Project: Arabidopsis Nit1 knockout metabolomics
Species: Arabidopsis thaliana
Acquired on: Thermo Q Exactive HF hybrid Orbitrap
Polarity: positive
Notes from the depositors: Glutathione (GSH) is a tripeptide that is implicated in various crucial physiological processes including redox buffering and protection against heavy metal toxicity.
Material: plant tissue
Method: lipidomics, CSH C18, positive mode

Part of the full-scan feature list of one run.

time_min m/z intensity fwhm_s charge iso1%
10.29 676.6125 7.4e5 3 1 31
10.29 400.3937 6.9e5 3 - -
10.29 737.7012 6.7e5 3 - -
10.29 886.7877 5.2e5 3 1 56
10.31 161.1327 6.9e5 4 - -
10.31 175.1485 5.5e5 3 - -
10.32 845.7165 2.2e6 4 1 64
10.32 173.1556 1.9e6 3 2 12
10.32 713.5647 1.4e6 4 1 54
10.32 710.6823 1.2e6 4 1 56
10.32 173.1605 1.2e6 3 2 11
10.32 297.2582 1.0e6 4 1 34
10.32 1005.8049 9.6e5 3 1 71
10.32 173.4064 9.5e5 3 - -
10.32 285.2581 8.6e5 5 - -
10.32 736.6985 8.4e5 4 - -
10.32 257.2267 7.5e5 5 1 25
10.32 299.2738 7.2e5 5 1 17
10.32 147.1171 7.0e5 3 - -
10.32 243.2111 6.7e5 4 - -
10.32 327.3050 6.5e5 5 1 22
10.32 720.6678 6.2e5 3 1 52
10.32 173.4112 6.1e5 3 - -
10.32 463.4304 5.9e5 2 - -
10.35 712.6099 4.7e6 4 1 27
10.35 203.1797 1.4e6 4 - -
10.35 808.5503 8.7e5 6 1 42
10.35 369.3524 8.7e5 4 1 30
10.35 191.1796 8.3e5 4 1 15
10.35 666.6192 7.3e5 3 1 49
10.35 217.1952 7.1e5 6 - -
10.35 404.7787 5.3e5 4 2 65
10.35 205.1956 5.0e5 4 - -
10.36 214.1021 1.3e6 6 - -
10.39 848.7718 5.2e6 4 1 60
10.39 150.0269 3.8e6 14 - -
10.40 477.4464 1.6e6 4 1 35
10.40 214.1057 6.2e5 35 - -
10.41 853.7270 2.1e6 4 1 56
10.41 750.7134 1.2e6 4 1 60
10.41 755.6688 6.3e5 4 1 58
10.43 879.7427 4.8e6 3 1 61
10.44 906.7617 3.2e6 7 - -
10.44 413.2669 1.8e6 6 1 29
10.44 992.8823 1.7e6 4 1 89
10.44 836.7297 8.1e5 3 1 48
10.44 712.6981 5.5e5 5 1 46
10.45 150.0269 3.5e6 3 - -
10.46 141.0006 4.4e6 45 - -
10.46 214.1019 1.4e6 6 - -
10.46 214.0742 8.2e5 7 - -
10.49 996.8975 1.8e6 4 1 79
10.49 776.7290 7.8e5 4 - -
10.49 1010.9135 5.3e5 4 1 70
10.50 706.6511 4.9e6 3 1 58
10.50 689.6248 5.5e5 3 1 56
10.51 711.6065 2.1e6 3 1 57
10.51 686.5941 1.3e6 5 1 24
10.51 907.7647 1.1e6 7 - -
10.51 947.7477 8.5e5 4 1 88
10.51 970.8838 8.1e5 4 1 66
10.51 692.6356 6.6e5 5 1 56
10.51 231.7004 6.4e5 3 - -
10.51 299.2738 6.1e5 4 - -
10.54 725.6221 5.2e6 5 1 52
10.54 685.5908 2.6e6 5 - -
10.54 694.6514 1.6e6 5 1 41
10.54 699.6065 7.2e5 5 - -
10.54 203.1797 6.1e5 4 - -
10.57 214.1057 6.0e5 5 - -
10.57 150.0269 3.5e6 3 - -
10.57 957.7898 3.3e6 3 1 68
10.58 880.7922 3.9e6 4 1 66
10.58 413.2669 2.0e6 8 1 34
10.58 679.6190 1.3e6 6 - -
10.58 698.6831 7.2e5 4 1 50
10.58 885.7481 6.2e5 4 1 56
10.58 167.0342 5.8e5 9 - -
10.58 970.8970 5.7e5 5 - -
10.59 214.1020 1.5e6 8 - -
10.60 302.1449 1.4e6 9 - -
10.61 323.1970 5.1e5 9 - -
10.62 790.7451 1.6e6 4 1 56
10.62 144.1750 7.1e5 88 - -
10.62 795.7008 5.1e5 4 1 74
10.62 816.7611 1.9e6 4 1 58
10.62 680.6219 6.1e5 6 - -
10.64 787.7165 1.6e6 4 1 53
10.64 749.6245 8.8e5 4 1 69
10.64 821.7159 6.2e5 4 1 58
10.64 785.5534 5.8e5 6 - -
10.65 782.7612 2.6e6 4 1 50
10.65 1027.8465 1.5e6 4 - -
10.65 214.1009 1.3e6 5 - -
10.67 847.7318 2.9e6 4 1 59
10.67 1022.8917 2.8e6 5 1 81
10.67 1028.8475 1.1e6 4 - -
10.67 784.5499 1.0e6 6 - -
10.67 392.7786 7.4e5 5 2 47
10.67 410.7786 7.4e5 5 2 42
10.67 327.3050 5.9e5 8 - -
10.70 1074.0003 1.1e6 4 1 100
10.70 715.5804 1.1e6 5 1 63
10.70 562.5358 8.9e5 8 1 58
10.70 299.2738 8.6e5 4 - -
10.70 243.2112 7.6e5 4 - -
10.70 395.3677 7.0e5 10 1 31
10.70 400.3938 6.8e5 3 - -
10.70 677.6252 6.2e5 3 1 47
10.70 173.6643 5.7e5 4 - -
10.70 147.1171 5.3e5 3 - -
10.70 173.9104 5.2e5 4 - -
10.70 131.1629 2.3e6 3 - -
10.70 214.1017 1.3e6 7 - -
10.72 701.6131 3.7e6 4 1 18
10.72 795.7005 1.1e6 4 1 49
10.72 285.2581 9.8e5 4 1 25
10.72 173.6595 9.6e5 4 - -
10.72 175.1487 8.4e5 4 - -
10.72 161.1327 7.6e5 4 - -
10.72 257.2267 6.4e5 4 - -
10.72 271.2426 4.9e5 2 - -
10.72 135.1170 4.9e5 4 - -
10.74 778.7448 1.4e6 3 1 63
10.74 747.6816 7.8e5 7 1 71
10.75 992.8445 5.0e6 6 1 68
10.75 880.7919 4.5e6 3 1 63
10.75 747.6090 1.3e6 6 1 56
10.75 885.7474 6.5e5 3 1 63
10.75 824.7715 5.7e5 4 1 52
10.77 997.7997 2.2e6 5 1 70
10.77 850.7875 1.8e6 4 1 55
10.77 855.7422 5.4e5 4 1 53
10.79 881.7576 2.3e6 4 1 59
10.79 856.7919 1.5e6 4 1 69
10.79 409.3835 1.3e6 4 1 34
10.79 749.6967 9.8e5 3 1 61
10.79 738.7146 6.0e5 3 1 41
10.80 972.8985 7.4e5 4 1 66
10.80 923.7482 5.3e5 4 1 68
10.83 214.1057 5.9e5 6 - -
10.84 830.7766 2.1e6 4 1 66
10.84 998.9127 7.8e5 4 1 84
10.84 949.7636 7.7e5 4 1 60
10.85 848.5819 5.0e5 6 - -
10.85 424.7942 1.3e6 5 1 23
10.88 425.2961 6.7e5 6 2 44
10.90 411.7864 9.1e5 6 2 72
10.90 975.7792 7.4e5 3 1 52
10.90 1024.9301 7.3e5 3 1 94
10.90 982.8750 6.8e5 5 1 44
10.90 822.5662 6.1e5 3 1 43
10.90 131.1626 2.7e6 9 - -
10.94 978.8649 3.7e6 3 1 67
10.94 983.8214 6.9e5 4 1 85
10.95 868.8287 1.3e6 4 - -
10.95 939.9132 9.3e5 3 1 61
10.95 630.5982 5.6e5 4 1 53
10.95 409.3836 5.2e5 4 1 44
10.95 873.7839 5.0e5 3 - -
10.96 913.7788 3.4e6 4 1 73
10.96 613.5719 2.2e6 4 1 45
10.96 423.3992 7.9e5 3 1 31
10.96 890.7641 6.0e5 4 1 50
10.97 279.1529 1.1e6 5 1 13
10.97 806.5348 8.9e5 5 1 52
10.98 830.7764 1.6e6 3 1 63
10.98 403.7708 5.2e5 5 2 49
10.98 915.7859 6.4e5 4 - -
10.98 1060.9444 6.4e5 3 1 70
11.00 871.8070 6.9e5 3 1 33
11.00 279.1455 5.3e5 56 - -
11.01 317.1155 5.1e5 18 - -
11.03 150.0269 3.5e6 3 - -
11.03 562.5359 9.3e5 4 1 45
11.03 414.2703 7.1e5 17 - -
11.04 823.7320 5.3e6 4 1 63
11.04 844.7923 1.3e6 6 1 63
11.04 395.3679 7.7e5 4 1 34
11.04 839.7054 5.5e5 4 1 54
11.04 726.7139 5.4e5 4 1 45
11.05 810.7924 9.8e5 4 1 68
11.05 463.4305 7.5e5 4 1 38
11.05 327.3052 5.6e5 4 - -
11.05 815.7479 9.8e5 4 1 56
11.05 849.7473 5.3e5 5 1 64
11.08 780.7606 1.2e6 4 1 69
11.08 850.5974 6.4e5 5 1 49
11.09 226.9517 8.8e5 66 - -
11.10 425.8021 2.1e6 5 2 58
11.11 913.7788 1.8e6 3 1 64
11.11 613.5721 6.5e5 4 1 56
11.12 150.0269 4.0e6 22 - -
11.13 214.1057 5.5e5 19 - -
11.14 397.3836 2.5e6 3 1 31
11.14 953.8109 1.9e6 4 1 66
11.14 1025.8316 1.7e6 5 1 74
11.14 562.5359 1.0e6 3 1 54
11.14 327.3052 7.2e5 3 1 35
11.16 747.6090 1.8e6 5 1 52
